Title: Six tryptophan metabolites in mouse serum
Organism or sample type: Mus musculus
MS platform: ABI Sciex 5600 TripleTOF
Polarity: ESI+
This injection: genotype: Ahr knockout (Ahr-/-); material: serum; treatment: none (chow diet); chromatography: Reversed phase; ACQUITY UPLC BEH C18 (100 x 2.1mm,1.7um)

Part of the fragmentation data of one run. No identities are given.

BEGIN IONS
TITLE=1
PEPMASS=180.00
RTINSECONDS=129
120.9486 100
END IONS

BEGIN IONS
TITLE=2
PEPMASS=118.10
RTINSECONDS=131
55.0528 7
55.9333 12
58.0654 100
58.9414 4
59.0718 24
71.9279 25
72.0778 3
72.9363 53
76.9294 7
89.9377 12
END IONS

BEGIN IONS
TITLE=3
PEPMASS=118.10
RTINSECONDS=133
55.0554 4
55.9331 11
56.0473 4
58.0643 100
59.0739 25
71.9293 22
72.0791 7
72.9367 61
76.9294 3
89.9403 13
END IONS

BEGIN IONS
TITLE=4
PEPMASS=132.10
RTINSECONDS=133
55.9341 2
69.0684 5
71.9317 3
72.9353 5
73.9361 3
86.0958 100
90.9023 34
132.0998 22
END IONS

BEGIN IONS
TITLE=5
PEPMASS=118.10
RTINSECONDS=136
55.9349 9
57.9353 7
58.0650 100
59.0725 30
59.9300 3
71.9283 15
72.0792 4
72.9376 30
89.9388 7
END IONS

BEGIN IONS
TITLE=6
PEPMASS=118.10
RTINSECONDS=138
55.9348 5
56.9432 2
58.0650 100
59.0735 33
59.9287 2
71.9296 15
72.0773 4
72.9373 30
72.9654 2
76.9283 3
77.0242 7
89.9383 5
98.9571 2
100.9384 2
END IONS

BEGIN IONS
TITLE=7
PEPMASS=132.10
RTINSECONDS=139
55.0507 2
55.9354 10
56.0501 2
69.0647 2
71.9296 6
72.9396 21
73.9426 14
86.0958 67
90.0585 7
90.9027 100
90.9353 9
113.9626 3
132.0977 6
END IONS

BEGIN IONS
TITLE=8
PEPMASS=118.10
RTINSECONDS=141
55.9342 12
57.8887 2
58.0647 100
59.0726 26
59.9291 12
71.9284 13
72.0767 4
72.0860 3
72.9358 27
76.9334 7
77.0245 11
89.9393 10
END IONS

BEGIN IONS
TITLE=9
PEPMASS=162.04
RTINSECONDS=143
57.9330 9
58.0668 29
58.9949 27
60.0802 17
66.0485 15
67.0399 11
70.0636 11
73.0275 100
85.0264 12
94.0407 20
95.0554 9
103.0398 11
116.0718 50
125.0166 10
126.0259 10
134.0646 13
144.0677 22
145.0320 15
END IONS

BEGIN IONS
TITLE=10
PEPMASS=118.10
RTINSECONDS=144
55.9337 8
58.0647 100
59.0730 25
59.9285 4
71.9281 14
72.0866 3
72.9379 32
76.9307 2
89.9396 11
END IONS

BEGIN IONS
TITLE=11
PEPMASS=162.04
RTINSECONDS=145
55.0442 5
57.9329 5
58.0658 8
59.0741 5
60.0786 9
70.0637 17
73.0290 100
85.0289 14
98.9590 19
99.9688 15
103.0408 17
116.0711 47
119.0759 9
134.0588 12
134.0952 10
END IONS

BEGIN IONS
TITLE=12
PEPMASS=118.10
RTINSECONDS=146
55.0521 3
55.9322 7
58.0651 100
59.0730 23
59.9270 4
71.9291 11
71.9404 3
72.0798 6
72.9359 32
76.9304 4
89.9393 11
END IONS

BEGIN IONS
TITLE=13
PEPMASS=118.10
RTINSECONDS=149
55.9339 17
58.0653 100
59.0733 36
59.9295 6
71.9289 28
72.0831 5
72.9377 52
76.9350 15
89.9389 19
END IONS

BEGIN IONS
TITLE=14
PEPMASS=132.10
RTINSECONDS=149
55.9352 10
56.0496 4
69.0683 6
71.9310 5
72.9268 5
72.9381 15
73.9358 6
86.0951 31
89.9363 5
89.9428 8
90.9030 100
90.9380 3
END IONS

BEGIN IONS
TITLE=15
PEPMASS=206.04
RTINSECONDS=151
206.1011 50
206.1294 100
END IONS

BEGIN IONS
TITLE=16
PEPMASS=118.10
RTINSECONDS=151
55.9356 12
56.9416 3
58.0650 100
58.0883 3
59.0730 28
59.9279 3
71.9283 16
72.9365 40
76.9347 4
89.9411 14
99.9747 2
END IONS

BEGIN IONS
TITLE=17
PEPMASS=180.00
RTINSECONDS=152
120.9548 100
END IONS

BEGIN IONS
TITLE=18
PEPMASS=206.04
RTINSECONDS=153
73.0336 100
END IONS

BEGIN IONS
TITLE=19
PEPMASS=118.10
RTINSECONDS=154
55.9333 14
56.0511 4
56.9416 3
58.0645 100
59.0726 25
71.9307 31
72.0797 2
72.9366 34
73.9435 2
76.9304 3
89.9406 8
END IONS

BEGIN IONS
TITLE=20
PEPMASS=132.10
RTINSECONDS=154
55.9344 8
58.0701 2
62.9282 5
71.9305 4
72.9313 4
72.9374 6
73.9369 3
86.0989 14
90.0561 3
90.9033 100
132.0992 2
END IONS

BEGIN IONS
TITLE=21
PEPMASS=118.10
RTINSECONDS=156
55.9336 13
56.0506 7
58.0648 100
59.0722 29
71.9294 11
72.0780 2
72.9367 33
76.9354 4
89.9381 10
END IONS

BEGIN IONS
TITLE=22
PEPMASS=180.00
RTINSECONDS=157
120.9557 100
END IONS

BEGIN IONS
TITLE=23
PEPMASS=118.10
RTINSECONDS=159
55.9345 11
58.0643 100
59.0729 27
71.9275 15
72.0796 9
72.9366 45
76.9292 3
89.9408 15
98.9588 2
END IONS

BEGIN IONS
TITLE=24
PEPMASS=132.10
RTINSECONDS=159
55.9275 3
55.9349 17
62.9292 8
68.0479 3
69.0724 12
71.9263 9
72.9349 19
72.9455 3
73.9337 11
86.0629 3
86.0949 11
90.0497 3
90.9029 100
102.9521 4
103.9557 4
113.9530 4
132.1024 8
END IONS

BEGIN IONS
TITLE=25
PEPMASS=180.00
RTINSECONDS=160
120.9536 100
END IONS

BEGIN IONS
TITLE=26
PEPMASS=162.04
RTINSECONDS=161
57.9332 8
58.9416 5
70.0622 6
73.0277 100
85.0290 15
98.9616 16
99.9666 14
102.0932 14
103.0407 4
116.0705 41
143.9565 6
144.0479 11
END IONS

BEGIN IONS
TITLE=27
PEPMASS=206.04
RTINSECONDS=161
73.0269 100
END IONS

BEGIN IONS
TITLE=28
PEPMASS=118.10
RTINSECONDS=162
55.0517 3
55.9340 16
58.0648 100
59.0731 30
71.9294 16
71.9376 4
72.0783 3
72.9373 32
89.9393 15
END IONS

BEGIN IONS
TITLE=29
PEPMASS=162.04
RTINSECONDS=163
57.9344 6
58.0652 5
60.0789 2
70.0668 28
73.0291 100
98.9609 5
99.9727 8
116.0688 29
116.0768 18
END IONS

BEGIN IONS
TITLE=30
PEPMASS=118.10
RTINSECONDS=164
55.9346 13
56.0506 2
56.9407 6
58.0646 100
59.0728 28
71.9293 17
72.9370 43
89.9359 2
89.9425 2
91.0514 3
END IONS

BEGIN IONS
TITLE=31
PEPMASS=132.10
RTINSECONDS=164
55.9345 13
62.9296 6
69.0729 2
71.9304 5
72.9366 31
73.9383 6
86.0616 3
86.0953 10
89.9392 9
90.9032 100
90.9441 4
113.9609 11
END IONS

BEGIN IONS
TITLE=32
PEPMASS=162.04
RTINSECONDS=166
57.0323 7
58.9432 13
70.0632 10
70.0706 4
73.0281 100
82.0152 3
98.9643 15
103.0430 5
116.0690 38
END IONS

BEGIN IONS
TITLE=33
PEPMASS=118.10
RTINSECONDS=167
55.9330 6
55.9384 2
57.9367 4
58.0650 100
59.0731 15
71.9289 13
72.9372 25
89.9373 8
END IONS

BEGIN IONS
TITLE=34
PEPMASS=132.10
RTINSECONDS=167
55.9337 14
62.9267 3
67.9361 3
69.0664 4
71.9286 7
72.9356 34
73.9371 6
86.0945 10
86.0997 3
89.9395 6
90.0575 6
90.9023 100
90.9387 6
113.9619 10
END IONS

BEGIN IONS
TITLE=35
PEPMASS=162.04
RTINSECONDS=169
56.9647 10
58.0700 7
60.0781 3
70.0624 9
73.0275 100
85.0318 8
98.9588 6
98.9759 4
99.9690 6
103.0345 23
116.0688 43
116.1043 7
END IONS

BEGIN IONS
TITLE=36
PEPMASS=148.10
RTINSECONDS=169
148.0462 100
148.1029 40
148.1150 80
END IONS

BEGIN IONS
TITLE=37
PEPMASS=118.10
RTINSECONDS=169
55.9340 10
56.0498 4
58.0648 100
59.0725 29
59.9327 2
71.9282 19
72.0812 3
72.9364 33
76.9332 4
89.9380 9
END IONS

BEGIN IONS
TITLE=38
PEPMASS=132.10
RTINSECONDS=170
55.9350 12
56.9322 5
62.9285 9
69.0658 8
71.9295 10
72.9344 31
73.9356 10
86.0576 8
86.0940 18
90.0532 4
90.9041 100
90.9455 9
113.9558 15
END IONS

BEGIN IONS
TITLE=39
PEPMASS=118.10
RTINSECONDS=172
55.0586 3
55.9354 8
58.0653 100
59.0729 28
65.0422 2
71.9298 24
72.0822 8
72.9370 32
89.9381 9
91.0550 10
END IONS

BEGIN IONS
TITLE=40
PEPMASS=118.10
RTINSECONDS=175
50.0154 2
55.9327 4
58.0655 100
59.0730 28
62.0144 2
65.0395 20
71.9287 12
72.9368 29
78.0387 4
89.0396 6
90.0408 5
91.0553 47
END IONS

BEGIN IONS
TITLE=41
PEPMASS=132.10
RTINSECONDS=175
50.0142 8
51.0224 14
52.0279 14
55.9356 2
71.9279 3
72.9357 11
73.9377 6
77.0377 31
78.0425 48
86.0970 4
90.9028 19
103.0527 16
104.0566 100
END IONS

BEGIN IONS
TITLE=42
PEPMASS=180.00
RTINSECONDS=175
134.0554 100
END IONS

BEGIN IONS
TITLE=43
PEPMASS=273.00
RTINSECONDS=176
70.0623 5
119.9280 12
120.0807 9
159.0262 100
159.0404 14
165.9682 7
175.0049 34
175.0143 29
END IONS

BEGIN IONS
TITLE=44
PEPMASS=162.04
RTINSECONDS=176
57.9352 9
58.9412 11
60.0804 4
70.0694 9
73.0281 100
85.0213 6
98.9586 7
102.0519 2
103.0375 9
116.0687 20
116.0770 7
134.0670 8
END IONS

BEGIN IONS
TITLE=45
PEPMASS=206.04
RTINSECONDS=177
206.0996 100
END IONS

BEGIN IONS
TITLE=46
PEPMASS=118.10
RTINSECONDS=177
55.9350 8
58.0648 100
59.0741 19
59.9328 2
71.9277 7
72.0797 5
72.9369 39
89.9418 10
91.0561 5
END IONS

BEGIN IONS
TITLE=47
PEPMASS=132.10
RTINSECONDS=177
55.9336 19
57.0586 3
69.0677 4
71.9287 18
72.9374 31
73.9369 6
78.0397 12
86.0924 4
86.1006 4
89.9393 5
90.0592 7
90.9029 100
90.9403 9
103.0526 4
104.0588 22
113.9585 7
113.9638 8
132.0970 3
END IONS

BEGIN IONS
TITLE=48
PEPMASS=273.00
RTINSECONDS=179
70.0655 3
159.0284 100
213.9732 16
END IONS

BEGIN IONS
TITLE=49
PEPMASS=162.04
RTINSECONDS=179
55.9338 6
57.9361 10
58.9419 9
60.0778 6
70.0642 18
73.0277 100
82.0088 10
85.0223 7
85.0278 2
98.9603 20
99.9725 5
116.0516 6
116.0708 29
134.0742 3
134.0906 9
END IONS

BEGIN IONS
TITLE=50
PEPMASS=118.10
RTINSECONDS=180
55.9329 18
57.9347 4
58.0650 100
59.0730 29
71.9287 17
72.9375 60
76.9341 4
89.9392 16
END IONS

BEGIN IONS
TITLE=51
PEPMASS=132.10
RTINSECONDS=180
52.0236 2
55.9347 7
62.9290 5
71.9282 6
72.9354 28
73.9388 5
86.0952 3
89.9431 8
90.0515 2
90.9029 100
90.9400 18
104.0595 3
113.9621 5
132.1014 3
END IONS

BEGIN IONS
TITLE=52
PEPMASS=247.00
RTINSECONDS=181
115.0471 3
115.0593 7
132.0852 4
143.8528 7
148.0744 6
160.0768 100
172.8579 18
183.0302 8
189.0990 17
199.0812 21
229.0999 21
230.1015 5
END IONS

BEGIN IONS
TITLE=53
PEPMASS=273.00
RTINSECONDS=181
72.0805 26
120.0915 66
185.0543 82
185.0677 41
209.1202 87
216.1443 100
END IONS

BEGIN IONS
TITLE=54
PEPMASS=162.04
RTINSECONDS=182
57.9335 3
60.0808 5
70.0690 10
73.0287 100
85.0295 9
102.0955 12
103.0423 16
116.0683 21
134.0752 5
END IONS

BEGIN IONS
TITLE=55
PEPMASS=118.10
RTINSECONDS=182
55.9341 9
56.9429 2
57.0597 2
57.8914 6
58.0650 100
59.0731 22
59.9285 6
71.9292 12
72.9369 35
89.9367 6
89.9435 4
END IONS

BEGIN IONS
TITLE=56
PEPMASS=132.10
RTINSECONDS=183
55.9335 8
56.9343 4
71.9285 2
72.9355 30
89.9393 6
90.9025 100
113.9592 28
END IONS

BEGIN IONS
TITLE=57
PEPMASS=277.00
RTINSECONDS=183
235.9779 100
END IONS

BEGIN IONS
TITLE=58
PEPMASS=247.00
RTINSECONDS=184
100.0735 7
130.0653 2
132.0782 2
143.0702 2
148.0734 5
160.0747 100
160.0996 3
189.1013 8
230.0964 2
END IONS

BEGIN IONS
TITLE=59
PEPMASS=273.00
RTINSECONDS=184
56.0469 10
84.0828 100
120.0809 29
185.1262 100
227.1436 81
END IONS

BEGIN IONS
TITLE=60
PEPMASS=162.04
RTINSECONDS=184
55.9333 6
56.0537 6
58.9389 10
60.0821 12
70.0682 5
73.0286 100
85.0346 4
99.9683 8
116.0699 25
134.0661 13
END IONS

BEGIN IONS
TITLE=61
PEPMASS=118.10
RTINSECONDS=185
55.9351 11
56.0478 2
58.0645 100
59.0728 33
59.9296 4
71.9287 13
72.0788 3
72.9362 26
76.9304 4
89.9386 10
END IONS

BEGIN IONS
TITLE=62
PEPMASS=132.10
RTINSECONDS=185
55.9342 16
71.9296 8
72.9369 35
73.9361 13
86.0978 44
89.9431 6
90.9024 100
END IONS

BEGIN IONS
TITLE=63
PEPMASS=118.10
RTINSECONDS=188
55.9367 3
58.0641 100
59.0730 32
59.9291 6
71.9280 5
72.9382 11
76.9342 3
91.0568 2
END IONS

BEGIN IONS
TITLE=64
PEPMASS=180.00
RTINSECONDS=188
180.0594 100
180.0712 40
180.0987 60
180.1072 40
END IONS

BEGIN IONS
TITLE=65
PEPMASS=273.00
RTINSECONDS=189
70.0621 6
70.0672 22
116.0711 100
130.0518 8
155.0620 8
158.0557 50
185.0556 40
185.0918 46
185.0984 36
193.0584 83
227.0088 30
231.0977 30
237.0419 20
255.0476 32
END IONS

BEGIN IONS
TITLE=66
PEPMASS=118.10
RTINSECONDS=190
55.9332 16
57.8932 4
58.0655 100
59.0730 26
59.9290 5
71.9289 17
72.0847 2
72.9368 31
76.9342 3
89.9402 14
END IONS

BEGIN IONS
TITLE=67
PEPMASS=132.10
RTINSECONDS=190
55.9326 11
62.9298 3
71.9285 16
72.9368 27
73.9373 6
86.0954 8
89.9452 4
90.9016 100
90.9439 8
113.9628 5
END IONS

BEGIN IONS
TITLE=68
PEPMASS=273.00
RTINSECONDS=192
70.0654 44
88.0364 39
98.0268 31
116.0700 34
132.0837 24
185.0535 43
187.9809 29
193.0552 15
227.0574 16
254.8694 100
END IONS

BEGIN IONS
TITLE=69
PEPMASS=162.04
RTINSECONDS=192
55.9342 5
57.9362 5
58.0668 6
58.9400 6
60.0818 7
70.0632 14
73.0284 100
89.0366 10
99.9689 9
116.0729 19
END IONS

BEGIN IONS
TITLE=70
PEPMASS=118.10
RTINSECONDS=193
55.0548 3
55.9342 19
57.8991 4
58.0653 100
59.0722 35
59.9338 4
71.9296 24
72.0830 2
72.9379 50
76.9292 14
89.9360 14
98.9634 5
END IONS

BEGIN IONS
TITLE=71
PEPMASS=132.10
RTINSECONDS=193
55.9323 9
56.9333 2
69.0676 3
71.9293 15
72.9280 8
72.9379 19
73.9379 15
86.0951 23
89.9395 15
90.9034 100
90.9380 3
113.9647 16
END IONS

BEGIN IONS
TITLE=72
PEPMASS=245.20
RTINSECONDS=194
72.9334 100
END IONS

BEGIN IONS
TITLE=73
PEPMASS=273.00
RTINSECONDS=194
127.0494 6
167.9831 7
168.9780 7
196.0619 56
200.9695 100
254.8717 8
255.0542 24
END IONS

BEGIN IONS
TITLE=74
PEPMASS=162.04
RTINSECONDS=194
58.0641 3
65.0398 5
70.0662 34
73.0276 100
79.0540 9
106.0595 24
116.0680 79
134.0663 4
134.0941 12
144.0410 16
END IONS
